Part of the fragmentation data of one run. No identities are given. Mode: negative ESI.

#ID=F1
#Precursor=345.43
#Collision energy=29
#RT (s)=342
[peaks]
332.32=8
331.25=29
314.34=20
313.38=100

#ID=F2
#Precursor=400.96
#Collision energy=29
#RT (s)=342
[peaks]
400.79=96
385.34=55
384.52=46
383.47=100
382.74=45
359.24=19
357.28=32
356.47=36
329.55=32
311.37=72
309.39=25
280.10=19
267.34=16
149.12=21

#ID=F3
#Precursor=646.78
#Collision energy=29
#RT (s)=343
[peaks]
629.76=23
628.71=53
627.73=100
617.72=33
616.71=66
615.86=26
614.74=25
598.77=14
406.47=17
391.51=23
390.51=87
365.36=50
364.40=28
263.32=17

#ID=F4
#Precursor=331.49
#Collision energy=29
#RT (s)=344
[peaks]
331.36=24
314.38=22
313.38=100

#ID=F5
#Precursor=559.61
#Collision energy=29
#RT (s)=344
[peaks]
428.45=34
427.48=100

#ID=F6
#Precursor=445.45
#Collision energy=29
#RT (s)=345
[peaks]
428.39=5
427.47=14
416.42=12
415.44=40
332.27=5
331.30=19
314.24=21
313.22=100
295.29=5
190.97=11

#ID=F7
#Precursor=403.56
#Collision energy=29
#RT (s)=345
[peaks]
388.30=32
387.30=100
385.22=3
332.31=4
331.24=15
314.26=18
313.29=79
148.86=10

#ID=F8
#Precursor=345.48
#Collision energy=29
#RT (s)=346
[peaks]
332.30=7
331.32=29
314.28=22
313.26=100

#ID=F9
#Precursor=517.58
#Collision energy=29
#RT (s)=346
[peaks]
517.52=5
501.47=2
487.25=4
428.49=30
427.45=100
386.35=21
385.39=66
341.45=3

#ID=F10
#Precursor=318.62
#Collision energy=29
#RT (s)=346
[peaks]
318.52=100
299.45=14
298.42=84
297.60=23
296.30=3
291.16=4
286.98=3
286.32=4
285.37=11
249.42=6
220.05=2

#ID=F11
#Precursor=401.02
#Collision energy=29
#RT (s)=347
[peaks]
385.26=10
384.47=11
383.43=33
371.34=7
370.50=13
357.43=100
356.64=22
339.33=45
329.43=8
327.29=18
326.68=13
311.18=53
283.37=13
279.98=15

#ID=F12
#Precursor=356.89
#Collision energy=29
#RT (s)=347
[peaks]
357.28=4
355.36=3
339.17=5
332.37=4
331.33=22
325.28=4
314.43=19
313.36=100
309.40=3
296.40=8
295.29=19

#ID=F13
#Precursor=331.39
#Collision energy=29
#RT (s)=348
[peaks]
331.34=26
314.31=23
313.35=100

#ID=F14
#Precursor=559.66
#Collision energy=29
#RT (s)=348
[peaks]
428.47=30
427.43=100

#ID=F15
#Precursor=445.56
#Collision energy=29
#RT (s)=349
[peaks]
428.61=5
427.47=14
416.32=13
415.34=38
332.35=4
331.26=20
314.33=21
313.30=100
295.31=5
192.12=2
191.01=11

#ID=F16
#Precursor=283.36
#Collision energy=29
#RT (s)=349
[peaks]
283.44=100
266.35=15
265.25=77
238.95=3

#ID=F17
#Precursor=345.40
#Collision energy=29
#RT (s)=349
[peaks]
332.35=7
331.38=27
314.38=21
313.36=100

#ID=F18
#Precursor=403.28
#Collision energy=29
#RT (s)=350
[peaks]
388.32=26
387.28=100
385.31=2
332.35=3
331.32=17
314.30=12
313.27=73
148.81=10

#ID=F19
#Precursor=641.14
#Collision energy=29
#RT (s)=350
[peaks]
610.80=3
609.69=7
507.58=4
283.27=100

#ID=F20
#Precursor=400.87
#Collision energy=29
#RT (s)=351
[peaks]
401.02=34
399.37=18
387.32=16
386.48=24
385.27=50
384.29=34
383.26=73
371.30=28
357.08=40
339.33=12
312.61=19
311.27=100
283.45=17
267.15=15

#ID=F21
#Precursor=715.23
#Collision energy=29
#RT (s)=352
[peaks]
283.29=100

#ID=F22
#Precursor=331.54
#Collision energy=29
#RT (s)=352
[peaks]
331.28=24
314.22=23
313.22=100

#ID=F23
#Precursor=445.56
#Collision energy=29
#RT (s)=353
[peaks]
428.46=5
427.48=15
416.39=12
415.37=40
332.41=4
331.31=18
314.31=21
313.28=100
295.31=5
191.02=13

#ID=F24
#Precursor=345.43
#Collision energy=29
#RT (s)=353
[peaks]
332.33=7
331.36=28
314.28=22
313.34=100

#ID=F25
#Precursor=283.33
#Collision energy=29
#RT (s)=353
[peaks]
283.34=100
268.39=2
266.17=20
265.31=98
264.26=3
239.22=3
238.46=2
223.16=4
194.12=2
186.33=3

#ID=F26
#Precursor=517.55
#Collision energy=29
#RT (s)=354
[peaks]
517.42=7
501.44=2
487.59=3
428.45=34
427.38=100
386.48=22
385.39=71
341.36=3

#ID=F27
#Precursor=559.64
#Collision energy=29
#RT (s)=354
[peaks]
428.46=34
427.39=100

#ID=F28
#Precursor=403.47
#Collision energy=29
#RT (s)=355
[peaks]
388.35=29
387.28=100
332.32=4
331.33=16
314.34=18
313.20=78
148.80=11

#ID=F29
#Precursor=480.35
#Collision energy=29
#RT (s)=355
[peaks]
437.42=4
425.41=15
424.27=83
421.50=3
410.32=3
409.38=100
408.61=13

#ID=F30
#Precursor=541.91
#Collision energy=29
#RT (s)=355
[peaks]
524.32=30
523.21=76
509.46=26
497.48=34
488.07=23
481.35=45
480.53=63
455.95=58
447.49=30
446.40=36
411.68=29
408.49=100
407.18=35
297.37=27

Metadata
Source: Nicotiana tabacum
Run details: strain: White Burley; material: leaf; method: LC-MS negative ion mode, Thermo LTQ
Data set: M-CMV infected Nicotiana tabacum
